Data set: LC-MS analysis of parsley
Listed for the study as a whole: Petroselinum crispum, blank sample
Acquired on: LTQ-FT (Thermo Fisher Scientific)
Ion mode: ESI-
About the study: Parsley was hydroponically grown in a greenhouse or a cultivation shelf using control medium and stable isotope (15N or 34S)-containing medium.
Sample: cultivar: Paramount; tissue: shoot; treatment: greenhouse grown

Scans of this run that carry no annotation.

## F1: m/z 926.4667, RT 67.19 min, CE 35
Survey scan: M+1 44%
839.3934 (999), 908.3469 (841), 821.4418 (622), 325.1608 (451), 882.4259 (276), 543.3142 (153), 795.3903 (117), 561.4127 (85), 865.4166 (83), 692.3076 (70), 587.2216 (70), 544.3268 (64), 674.3275 (56), 307.2018 (55)

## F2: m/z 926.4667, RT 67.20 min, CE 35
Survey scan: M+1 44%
840.3961 (999), 909.4643 (734), 822.4483 (605), 325.3487 (218), 883.5335 (187), 326.2937 (136), 839.7254 (128), 543.3939 (111), 544.2598 (100), 796.4382 (82), 562.2802 (81), 821.5772 (71), 866.4163 (63), 561.2799 (56)

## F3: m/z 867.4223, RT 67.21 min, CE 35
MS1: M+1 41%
823.5789 (999), 679.0155 (366), 804.3481 (340), 822.7371 (310), 849.7711 (224), 757.3764 (183), 809.9164 (172), 587.1370 (157), 763.1736 (145), 535.0775 (142), 759.1912 (142), 807.7766 (142), 779.2063 (136), 546.4571 (135)

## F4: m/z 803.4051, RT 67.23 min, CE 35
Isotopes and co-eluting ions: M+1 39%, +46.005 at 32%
785.3483 (999), 742.3669 (141), 591.2645 (58), 609.2341 (45), 397.2524 (43), 379.1675 (30), 743.5794 (25), 757.6254 (12), 279.3474 (11)

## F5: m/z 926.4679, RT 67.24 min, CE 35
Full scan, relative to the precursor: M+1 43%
839.4763 (999), 908.2741 (894), 821.4565 (717), 325.3045 (452), 882.6049 (198), 543.3453 (167), 561.3323 (126), 795.5245 (115), 865.4366 (113), 308.3207 (91), 587.1940 (91), 692.3207 (82), 307.2676 (78), 674.1646 (62)

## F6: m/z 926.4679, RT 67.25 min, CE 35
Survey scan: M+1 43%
909.3884 (999), 840.4658 (974), 822.5262 (635), 325.2229 (280), 883.4916 (207), 326.1979 (147), 544.2051 (135), 839.3950 (102), 543.1833 (100), 562.2902 (97), 796.3394 (80), 821.5782 (79), 588.3688 (60), 866.1454 (55)

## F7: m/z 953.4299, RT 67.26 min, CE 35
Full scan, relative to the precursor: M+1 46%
866.3250 (999), 893.4357 (409), 834.5458 (332), 806.3553 (261), 892.4106 (151), 774.5354 (103), 832.4124 (50), 875.6801 (45), 864.4487 (38), 833.7811 (31), 935.3442 (30), 848.5808 (14), 815.6529 (13), 875.0341 (11)

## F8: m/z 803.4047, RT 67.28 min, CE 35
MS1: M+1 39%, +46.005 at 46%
785.3300 (999), 742.4734 (134), 591.1786 (58), 609.3450 (41), 397.1476 (24), 759.4891 (23), 743.4387 (20), 757.2291 (19)

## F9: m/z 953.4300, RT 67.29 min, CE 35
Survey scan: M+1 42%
866.4402 (999), 834.4378 (418), 893.3829 (397), 806.4401 (217), 892.3909 (176), 774.4667 (85), 832.4530 (67), 875.5245 (56), 864.3291 (40), 865.2167 (31), 935.3848 (24), 848.5663 (22), 816.4271 (13), 874.5814 (13)

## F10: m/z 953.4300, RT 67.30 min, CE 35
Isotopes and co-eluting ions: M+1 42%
867.3831 (999), 894.4299 (428), 835.3953 (312), 893.5933 (297), 807.4619 (242), 866.6304 (216), 876.4623 (71), 834.6386 (70), 775.5897 (69), 865.2819 (65), 833.3117 (57), 936.3374 (46), 806.3278 (42), 774.8332 (34)

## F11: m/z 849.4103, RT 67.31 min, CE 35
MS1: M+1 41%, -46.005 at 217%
790.5125 (999), 828.3718 (494), 806.4517 (353), 764.8561 (273), 401.8353 (195), 692.4806 (189), 519.5629 (184), 541.3713 (173), 502.3190 (128), 820.0181 (115), 520.4720 (115), 766.6299 (108), 831.0021 (87), 462.1879 (73)

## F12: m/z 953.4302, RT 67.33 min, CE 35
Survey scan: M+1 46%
866.4536 (999), 893.4099 (524), 834.4897 (403), 806.4038 (272), 892.4263 (199), 774.4443 (109), 875.3948 (65), 864.4365 (52), 832.4059 (46), 935.4260 (43), 848.3318 (19), 909.5209 (12), 815.5360 (12), 703.3780 (11)

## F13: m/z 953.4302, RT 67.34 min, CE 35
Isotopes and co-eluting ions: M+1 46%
867.4254 (999), 894.3632 (528), 835.4426 (429), 866.5833 (222), 893.3632 (213), 807.3939 (189), 775.2808 (104), 834.4268 (73), 806.5903 (66), 865.3717 (53), 936.5356 (44), 833.3922 (36), 876.0906 (33), 876.7037 (22)

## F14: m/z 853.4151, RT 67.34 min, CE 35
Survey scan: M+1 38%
766.3876 (999), 490.2064 (176), 809.3139 (171), 254.2390 (102), 835.4366 (97), 792.4603 (85), 722.5347 (82), 621.2255 (61), 472.2565 (55), 748.3514 (54), 516.2099 (41), 534.3997 (25), 734.4383 (24), 603.3775 (19)

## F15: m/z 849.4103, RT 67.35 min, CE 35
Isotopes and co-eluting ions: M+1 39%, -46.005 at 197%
790.5750 (999), 832.2596 (525), 750.1486 (259), 833.1473 (223), 307.3199 (217), 778.0981 (200), 490.4405 (186), 736.1931 (185), 787.1674 (169), 508.2728 (161), 540.1024 (152), 441.3453 (138), 462.3270 (136), 487.1647 (136)

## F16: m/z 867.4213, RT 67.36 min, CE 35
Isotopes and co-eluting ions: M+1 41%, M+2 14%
807.5225 (999), 664.3764 (774), 823.2537 (618), 795.6139 (560), 417.3751 (505), 729.7984 (487), 506.4449 (279), 607.4633 (253), 820.9698 (235), 803.9810 (219), 563.2631 (218), 613.5139 (218), 772.5091 (211), 808.2751 (193)

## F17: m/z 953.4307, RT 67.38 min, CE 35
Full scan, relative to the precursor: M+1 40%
867.4080 (999), 894.3671 (498), 835.4751 (401), 807.4731 (235), 893.3880 (209), 866.6276 (204), 834.8299 (125), 833.4898 (70), 775.4846 (63), 806.4813 (53), 936.2856 (40), 876.4598 (38), 865.3419 (36), 774.3432 (29)

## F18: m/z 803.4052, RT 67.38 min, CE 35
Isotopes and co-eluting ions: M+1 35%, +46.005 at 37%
786.3900 (999), 743.4463 (100), 592.3522 (87), 744.6011 (60), 758.4623 (51), 591.2602 (47), 397.2457 (31), 379.3253 (24), 760.2422 (22), 564.4303 (21), 659.6431 (21), 609.3051 (18), 671.3951 (16), 757.5481 (15)

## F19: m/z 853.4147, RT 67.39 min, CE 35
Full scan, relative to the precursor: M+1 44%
766.3377 (999), 490.2219 (240), 809.3725 (186), 254.1139 (106), 621.2194 (96), 835.3531 (93), 722.4311 (87), 792.4137 (64), 603.3589 (50), 748.3821 (41), 691.4197 (39), 472.2872 (18), 516.2659 (17), 793.9551 (16)

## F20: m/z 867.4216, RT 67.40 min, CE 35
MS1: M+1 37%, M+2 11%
807.4789 (999), 544.3972 (777), 455.4570 (459), 592.3380 (424), 835.2491 (423), 769.3963 (353), 848.3578 (322), 591.4294 (319), 476.4172 (295), 656.1293 (282), 753.7988 (247), 762.7220 (236), 575.2566 (201), 780.7394 (201)

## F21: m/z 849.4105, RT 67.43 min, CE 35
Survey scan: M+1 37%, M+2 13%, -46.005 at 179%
785.5524 (999), 834.5411 (831), 813.2540 (661), 321.2277 (419), 765.2471 (395), 831.4372 (389), 820.5726 (338), 589.2628 (299), 802.5985 (290), 625.1931 (273), 617.4436 (260), 761.3717 (260), 729.9092 (252), 818.0181 (234)

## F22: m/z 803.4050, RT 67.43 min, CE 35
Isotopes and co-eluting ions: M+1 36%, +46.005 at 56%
786.4183 (999), 758.5463 (62), 592.2540 (55), 743.5139 (52), 397.2105 (43), 757.3058 (39), 609.1339 (36), 591.5615 (32), 780.9338 (30), 506.6561 (27), 744.5524 (25), 760.4271 (19), 675.9478 (16), 685.5275 (14)

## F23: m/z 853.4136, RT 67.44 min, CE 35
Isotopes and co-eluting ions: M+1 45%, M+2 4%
766.4229 (999), 490.2225 (238), 809.4025 (202), 254.1305 (134), 835.4054 (124), 621.3639 (115), 722.4075 (105), 767.0584 (75), 471.9974 (61), 748.4445 (56), 603.2660 (53), 516.2093 (51), 792.5253 (50), 727.4489 (31)

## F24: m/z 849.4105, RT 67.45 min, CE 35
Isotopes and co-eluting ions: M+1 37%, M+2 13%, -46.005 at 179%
790.5667 (999), 832.2240 (539), 806.1308 (428), 823.6690 (370), 771.1380 (323), 804.7814 (235), 563.1046 (219), 830.9085 (196), 730.4618 (194), 770.1570 (172), 347.0309 (170), 432.2341 (154), 331.0873 (147), 447.3546 (129)

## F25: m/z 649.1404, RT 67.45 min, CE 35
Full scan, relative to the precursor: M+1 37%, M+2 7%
606.3602 (999), 604.4672 (210), 605.6992 (118), 631.4227 (81), 589.6583 (73), 269.2809 (47), 569.3301 (34), 285.8444 (32), 575.5106 (32), 312.0948 (28), 416.3013 (28), 562.4368 (26), 531.8513 (26), 618.5149 (26)

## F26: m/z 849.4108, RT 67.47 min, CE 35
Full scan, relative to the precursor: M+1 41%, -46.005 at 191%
805.2828 (999), 831.0340 (776), 780.8848 (593), 747.2147 (550), 753.2078 (494), 416.3472 (444), 807.5740 (408), 338.3004 (372), 703.0783 (304), 545.4081 (297), 361.3657 (282), 707.0922 (269), 808.3206 (254), 589.3758 (254)

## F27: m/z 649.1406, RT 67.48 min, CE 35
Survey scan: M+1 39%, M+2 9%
605.2808 (999), 416.0899 (24), 607.2715 (23), 588.9644 (21), 606.3023 (21), 631.1166 (19), 564.0621 (17), 415.2554 (14), 603.2169 (13), 389.4224 (11)

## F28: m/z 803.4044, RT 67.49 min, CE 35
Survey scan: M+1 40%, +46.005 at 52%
786.4294 (999), 743.4156 (85), 785.7974 (52), 758.5635 (49), 610.1940 (41), 757.6146 (33), 760.8616 (30), 592.3447 (29), 397.1324 (29), 672.4304 (25), 545.2811 (22), 623.4188 (20), 736.2913 (17), 744.4731 (15)

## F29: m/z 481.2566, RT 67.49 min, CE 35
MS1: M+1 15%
245.0472 (999), 253.2615 (186), 152.9817 (141), 227.0575 (58), 436.9137 (32), 463.2647 (31), 330.9515 (27), 171.0989 (24), 280.9353 (10)

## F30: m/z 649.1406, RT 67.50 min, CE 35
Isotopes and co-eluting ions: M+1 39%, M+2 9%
606.2153 (999), 604.4352 (290), 605.5992 (197), 603.6690 (156), 616.8619 (110), 627.5384 (62), 569.6478 (54), 582.0784 (54), 586.9908 (35), 517.3356 (34), 516.5876 (33), 519.3356 (30), 545.2707 (29), 607.3891 (29)

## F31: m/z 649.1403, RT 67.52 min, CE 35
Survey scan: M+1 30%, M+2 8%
605.3157 (999), 604.6133 (95), 415.1870 (44), 581.2640 (25), 307.0091 (22), 343.0394 (22), 631.3475 (21), 529.4435 (21), 585.3350 (19), 628.3032 (14), 588.5721 (13), 214.2086 (12), 630.6622 (10)

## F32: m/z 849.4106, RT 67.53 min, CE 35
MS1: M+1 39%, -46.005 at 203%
293.2491 (999), 763.7799 (508), 488.6672 (471), 786.4953 (465), 805.4559 (395), 519.4407 (361), 830.3596 (359), 831.4885 (285), 762.2250 (271), 417.0267 (235), 635.1563 (235), 319.0464 (222), 419.0424 (197), 349.0776 (177)

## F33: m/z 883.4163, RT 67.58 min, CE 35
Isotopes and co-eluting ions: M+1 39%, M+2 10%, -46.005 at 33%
839.3808 (999), 865.2686 (907), 524.7131 (575), 793.3148 (229), 726.2404 (218), 633.5200 (198), 625.1121 (167), 833.1418 (167), 741.5596 (136), 748.7078 (123), 590.2061 (111), 795.5612 (105), 767.0063 (101), 657.0811 (88)

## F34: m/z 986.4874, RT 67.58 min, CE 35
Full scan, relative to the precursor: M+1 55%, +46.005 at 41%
306.0793 (999), 924.3893 (397), 899.4489 (290), 968.2921 (271), 942.3473 (92), 656.1290 (39), 725.3953 (36), 857.5352 (34), 288.0901 (27), 898.7640 (26), 897.9851 (25), 427.3074 (24), 652.1012 (23), 794.0736 (22)

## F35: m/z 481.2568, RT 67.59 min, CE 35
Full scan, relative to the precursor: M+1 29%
245.1605 (999), 152.9653 (200), 253.1616 (188), 281.1676 (58), 463.1614 (43), 227.0481 (36), 437.3029 (22), 331.2071 (22), 169.0594 (19), 446.1866 (19), 445.2029 (17), 435.0867 (15), 423.3539 (15), 464.2375 (13)

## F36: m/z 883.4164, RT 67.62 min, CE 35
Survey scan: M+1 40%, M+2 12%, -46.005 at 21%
839.3065 (999), 754.9048 (709), 837.0490 (462), 808.3034 (209), 658.9344 (163), 721.3760 (143), 781.1186 (130), 753.7333 (124), 289.0009 (120), 751.2930 (111), 840.1450 (110), 600.4775 (105), 865.2609 (104), 703.3670 (104)

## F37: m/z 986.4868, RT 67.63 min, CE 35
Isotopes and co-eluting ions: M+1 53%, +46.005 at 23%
306.0764 (999), 968.3323 (327), 924.3289 (110), 899.4781 (97), 288.0730 (48), 910.6071 (17), 841.1241 (15)

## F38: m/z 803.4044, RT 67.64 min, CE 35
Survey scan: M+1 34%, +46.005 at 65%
785.4634 (999), 742.4341 (107), 591.2529 (106), 397.1569 (39), 743.1597 (37), 609.3055 (32), 757.4144 (28), 759.1283 (20), 545.1561 (17), 729.3611 (15), 699.5529 (14)

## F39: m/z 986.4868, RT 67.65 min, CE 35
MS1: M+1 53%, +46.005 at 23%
306.0742 (999), 969.0923 (431), 307.0790 (370), 925.4613 (288), 951.2786 (71), 969.7397 (65), 287.9491 (56), 745.2094 (52), 791.3275 (43), 907.4076 (38), 900.6022 (38), 934.5830 (36), 563.2208 (33), 899.4432 (32)

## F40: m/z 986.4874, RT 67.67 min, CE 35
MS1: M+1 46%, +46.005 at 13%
306.1285 (999), 968.1891 (265), 924.4895 (216), 287.9569 (71), 899.5107 (36), 906.1027 (16), 890.4402 (14), 477.3922 (12), 729.7500 (11), 500.4605 (10)

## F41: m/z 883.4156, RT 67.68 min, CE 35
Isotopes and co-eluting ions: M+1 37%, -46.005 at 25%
865.6212 (999), 838.9358 (570), 734.0976 (539), 820.7460 (451), 501.1450 (323), 743.0002 (313), 805.8000 (305), 662.2961 (305), 419.3055 (283), 754.4377 (281), 795.7537 (272), 737.4191 (235), 837.2949 (231), 796.7858 (220)

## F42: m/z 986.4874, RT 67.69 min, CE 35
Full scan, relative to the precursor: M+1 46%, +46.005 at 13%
306.1357 (999), 307.1393 (328), 969.4995 (243), 925.5416 (141), 287.9815 (43), 968.8748 (35), 576.9225 (31), 833.5403 (24), 954.4795 (20), 656.1227 (19), 679.4980 (16), 344.3142 (15), 900.7188 (14), 629.3011 (14)

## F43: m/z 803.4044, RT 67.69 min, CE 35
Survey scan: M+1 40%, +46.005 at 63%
785.4135 (999), 742.3198 (170), 591.1813 (118), 609.2787 (77), 743.5253 (52), 379.2476 (26), 397.2157 (24), 415.3299 (20), 405.4119 (17), 545.1621 (13), 279.1459 (12), 759.6788 (12), 470.0820 (11)

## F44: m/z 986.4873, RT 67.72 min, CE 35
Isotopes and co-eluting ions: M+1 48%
306.1365 (999), 969.3295 (315), 307.1311 (255), 925.4991 (254), 968.5585 (92), 288.0291 (72), 956.4058 (32), 924.8129 (30), 667.1855 (24), 891.3984 (19), 757.4297 (18), 906.5135 (17), 801.8894 (16), 637.1558 (15)

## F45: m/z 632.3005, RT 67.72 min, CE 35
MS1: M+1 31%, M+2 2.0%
272.1871 (999), 359.3378 (284), 254.1556 (217), 210.1232 (52), 614.2348 (36), 306.0462 (23), 503.4571 (18), 564.1454 (14), 588.0776 (12), 178.9436 (11)

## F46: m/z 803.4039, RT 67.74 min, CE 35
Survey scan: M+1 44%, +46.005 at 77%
785.4520 (999), 742.5287 (214), 609.1968 (89), 591.2322 (55), 743.6417 (47), 759.2489 (40), 545.3531 (31), 767.6439 (22), 397.1477 (19), 615.2746 (18), 378.9725 (17), 715.7380 (14), 439.0590 (13), 765.1955 (13)

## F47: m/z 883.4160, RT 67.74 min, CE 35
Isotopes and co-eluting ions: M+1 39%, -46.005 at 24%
797.6275 (999), 838.3301 (884), 840.0413 (758), 864.3703 (641), 787.9826 (602), 827.2311 (521), 606.1627 (381), 852.0780 (381), 806.1395 (300), 545.2332 (280), 539.5386 (260), 837.6243 (260), 780.1415 (240), 840.6995 (201)

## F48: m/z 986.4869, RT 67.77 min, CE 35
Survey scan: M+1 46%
306.1149 (999), 308.0959 (653), 307.1216 (586), 970.0264 (188), 926.3191 (183), 970.6547 (125), 894.9108 (79), 638.3603 (62), 719.6344 (57), 824.2529 (56), 744.4269 (53), 287.8290 (48), 944.4749 (48), 926.9801 (42)

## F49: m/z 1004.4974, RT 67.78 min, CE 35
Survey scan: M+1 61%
981.8654 (999), 870.4756 (555), 960.0253 (480), 370.0131 (303), 842.5776 (303), 673.7709 (252), 950.3291 (239), 972.8566 (214), 930.3475 (176), 306.1656 (164), 516.9194 (164), 754.1675 (151), 687.2275 (151), 615.6906 (138)

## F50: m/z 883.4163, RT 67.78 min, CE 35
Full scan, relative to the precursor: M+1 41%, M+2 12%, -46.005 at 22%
853.8633 (999), 757.2277 (997), 808.6593 (906), 866.2315 (872), 840.4397 (673), 831.6921 (606), 662.2407 (569), 824.0916 (569), 841.0713 (568), 838.7328 (506), 798.3112 (340), 630.6888 (337), 764.3075 (337), 848.2111 (337)

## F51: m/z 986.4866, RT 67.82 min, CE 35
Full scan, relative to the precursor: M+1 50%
306.0511 (999), 308.1608 (556), 307.0190 (548), 926.5450 (456), 970.1631 (360), 880.9225 (101), 969.4028 (90), 933.7560 (80), 944.1083 (66), 902.3892 (57), 858.1853 (52), 826.6742 (51), 513.1203 (45), 756.9497 (41)

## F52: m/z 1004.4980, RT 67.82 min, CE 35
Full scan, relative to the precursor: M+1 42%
960.0728 (999), 944.0675 (749), 982.7203 (599), 913.9017 (557), 366.9996 (505), 1001.6544 (422), 437.9312 (290), 983.7572 (290), 972.6309 (267), 670.5338 (248), 970.6591 (229), 952.6786 (214), 883.4102 (210), 781.3636 (210)

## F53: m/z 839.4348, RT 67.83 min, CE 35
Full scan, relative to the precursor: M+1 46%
502.2900 (999), 284.1510 (899), 520.3320 (502), 752.3687 (397), 253.1124 (288), 266.1956 (188), 607.2011 (172), 249.1626 (153), 731.1127 (136), 484.3676 (83), 785.4598 (75), 409.9802 (56), 516.0516 (43), 358.3087 (42)

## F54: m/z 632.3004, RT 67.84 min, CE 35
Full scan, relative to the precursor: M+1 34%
272.1326 (999), 360.3460 (409), 273.2034 (371), 254.0574 (323), 615.2007 (256), 605.1056 (177), 359.1022 (128), 587.0709 (119), 589.2594 (82), 255.0265 (69), 528.7962 (45), 546.6260 (42), 421.1515 (41), 399.0323 (36)

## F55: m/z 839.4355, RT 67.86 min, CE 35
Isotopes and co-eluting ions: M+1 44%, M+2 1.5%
502.3320 (999), 284.1787 (829), 520.4002 (310), 752.4434 (249), 607.3831 (203), 253.1461 (175), 266.0365 (154), 249.0520 (91), 730.9551 (72), 751.8089 (54), 484.2675 (52), 519.6693 (37), 785.4308 (34), 795.3120 (33)

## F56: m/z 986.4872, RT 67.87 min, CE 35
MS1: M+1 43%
306.0727 (999), 308.1994 (778), 307.2157 (768), 970.1686 (622), 880.7573 (345), 926.3634 (278), 951.9261 (157), 954.3945 (147), 697.4064 (128), 924.5867 (114), 290.2668 (112), 908.4409 (94), 288.1147 (52), 942.0165 (47)

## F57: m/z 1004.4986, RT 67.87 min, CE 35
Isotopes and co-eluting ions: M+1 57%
960.4592 (999), 860.3207 (860), 972.1030 (706), 688.5366 (322), 617.8910 (308), 917.3602 (306), 986.2953 (305), 936.5875 (293), 712.3054 (241), 682.6105 (225), 941.4147 (225), 828.3242 (193), 288.2206 (112)

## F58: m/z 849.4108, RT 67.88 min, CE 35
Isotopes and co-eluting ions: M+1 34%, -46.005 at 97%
805.4952 (999), 831.2940 (752), 785.3637 (655), 835.2161 (524), 803.0356 (463), 830.5150 (434), 613.5820 (430), 695.2692 (369), 791.3463 (351), 764.9016 (298), 752.9709 (274), 787.7785 (208), 759.7599 (200), 367.4532 (191)

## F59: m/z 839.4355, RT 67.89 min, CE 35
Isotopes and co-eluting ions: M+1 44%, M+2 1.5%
503.3688 (999), 284.2246 (961), 502.2622 (722), 521.3750 (550), 753.2253 (538), 285.2721 (466), 520.4141 (332), 608.4582 (255), 250.2733 (209), 822.2562 (174), 266.2456 (153), 607.4742 (151), 267.1656 (148), 249.0665 (126)

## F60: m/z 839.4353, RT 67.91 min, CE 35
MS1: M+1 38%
284.1093 (999), 502.2427 (872), 520.2480 (385), 752.2012 (322), 607.2719 (284), 266.1844 (156), 253.1762 (139), 731.0587 (89), 589.2431 (61), 309.0636 (51), 428.2552 (46), 484.2681 (46), 785.7604 (36), 248.1832 (31)
